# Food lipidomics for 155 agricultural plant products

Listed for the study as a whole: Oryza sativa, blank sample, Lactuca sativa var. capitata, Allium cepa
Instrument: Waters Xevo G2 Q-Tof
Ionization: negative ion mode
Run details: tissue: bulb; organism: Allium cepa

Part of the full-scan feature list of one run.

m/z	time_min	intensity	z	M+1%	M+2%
123.056	5.75	3.1e2	-	-	-
697.480	5.75	2.8e2	-	-	-
320.716	5.75	3.0e2	-	-	-
826.558	5.76	3.3e2	-	-	-
880.603	5.76	2.6e2	-	-	-
1122.680	5.76	2.2e2	-	-	-
148.052	5.76	2.4e2	-	-	-
106.041	5.76	2.2e2	-	-	-
825.620	5.76	4.4e2	-	-	-
857.611	5.76	4.2e2	-	-	-
908.682	5.76	3.5e2	-	-	-
136.050	5.76	2.0e2	-	-	-
815.628	5.76	1.9e2	-	-	-
322.716	5.77	2.8e2	-	-	-
913.554	5.77	2.1e2	-	-	-
124.056	5.77	3.4e2	-	-	-
693.452	5.78	6.4e2	-	-	-
226.897	5.78	3.2e2	-	-	-
670.459	5.78	6.4e2	-	-	-
859.622	5.78	5.6e2	-	-	-
911.581	5.78	3.3e2	-	-	-
907.676	5.78	2.6e2	-	-	-
1103.688	5.78	2.3e2	-	-	-
255.822	5.78	4.5e2	-	-	-
324.716	5.78	2.1e2	-	-	-
844.599	5.79	5.7e2	-	-	-
547.464	5.79	4.2e2	-	-	-
964.727	5.79	3.5e2	-	-	-
573.478	5.79	2.6e2	-	-	-
912.538	5.79	2.1e2	-	-	-
199.810	5.79	1.8e2	-	-	-
123.058	5.80	3.9e2	-	-	-
697.483	5.80	3.1e2	-	-	-
706.446	5.80	2.1e2	-	-	-
860.638	5.80	2.9e2	-	-	-
257.817	5.81	3.8e2	-	-	-
873.642	5.81	3.2e2	-	-	-
958.560	5.81	2.2e2	-	-	-
197.814	5.82	5.4e2	-	-	-
705.438	5.82	3.9e2	-	-	-
691.436	5.82	5.3e2	-	-	-
887.647	5.82	5.1e2	-	-	-
695.467	5.82	3.5e2	-	-	-
106.042	5.82	3.0e2	-	-	-
671.465	5.83	6.7e2	1	28	-
745.653	5.83	4.9e2	-	-	-
910.585	5.83	3.3e2	-	-	-
174.961	5.83	3.6e2	-	-	-
608.457	5.83	3.4e2	-	-	-
182.838	5.83	2.4e2	-	-	-
1063.722	5.83	1.9e2	-	-	-
868.617	5.83	1.9e2	-	-	-
990.749	5.84	4.8e2	1	72	-
692.441	5.84	3.7e2	-	-	-
572.472	5.84	5.2e2	-	-	-
745.632	5.84	4.7e2	1	54	-
720.615	5.84	3.6e2	-	-	-
858.626	5.85	4.4e2	-	-	-
859.652	5.85	3.7e2	-	-	-
715.619	5.85	3.4e2	-	-	-
187.945	5.85	2.9e2	-	-	-
682.644	5.85	1.9e2	-	-	-
847.618	5.85	1.9e2	-	-	-
952.744	5.85	6.2e2	-	-	-
718.615	5.85	5.4e2	-	-	-
800.621	5.85	4.8e2	-	-	-
693.458	5.85	4.1e2	-	-	-
844.612	5.85	3.9e2	-	-	-
199.805	5.85	3.5e2	-	-	-
821.601	5.85	3.4e2	-	-	-
670.459	5.86	6.2e2	-	-	-
886.668	5.86	4.6e2	-	-	-
991.762	5.86	3.8e2	-	-	-
793.435	5.86	2.6e2	-	-	-
843.632	5.86	6.7e2	-	-	-
320.715	5.86	3.8e2	-	-	-
688.608	5.87	3.1e2	-	-	-
629.522	5.87	2.0e2	-	-	-
130.041	5.87	1.8e2	-	-	-
823.598	5.87	4.7e2	-	-	-
890.670	5.87	2.8e2	-	-	-
952.736	5.88	6.3e2	-	-	-
729.631	5.88	2.9e2	-	-	-
953.716	5.88	6.3e2	-	-	-
868.644	5.88	2.8e2	-	-	-
822.604	5.88	1.9e2	-	-	-
324.720	5.89	5.1e2	-	-	-
763.594	5.89	3.4e2	-	-	-
1003.746	5.89	2.1e2	-	-	-
844.610	5.89	2.8e2	-	-	-
144.884	5.89	3.8e2	-	-	-
123.060	5.89	2.7e2	-	-	-
691.438	5.90	5.6e2	-	-	-
778.643	5.90	4.2e2	-	-	-
953.742	5.90	2.9e2	-	-	-
748.651	5.90	2.8e2	-	-	-
106.043	5.90	2.7e2	-	-	-
750.639	5.90	2.7e2	-	-	-
749.646	5.90	4.7e2	-	-	-
887.691	5.90	2.8e2	-	-	-
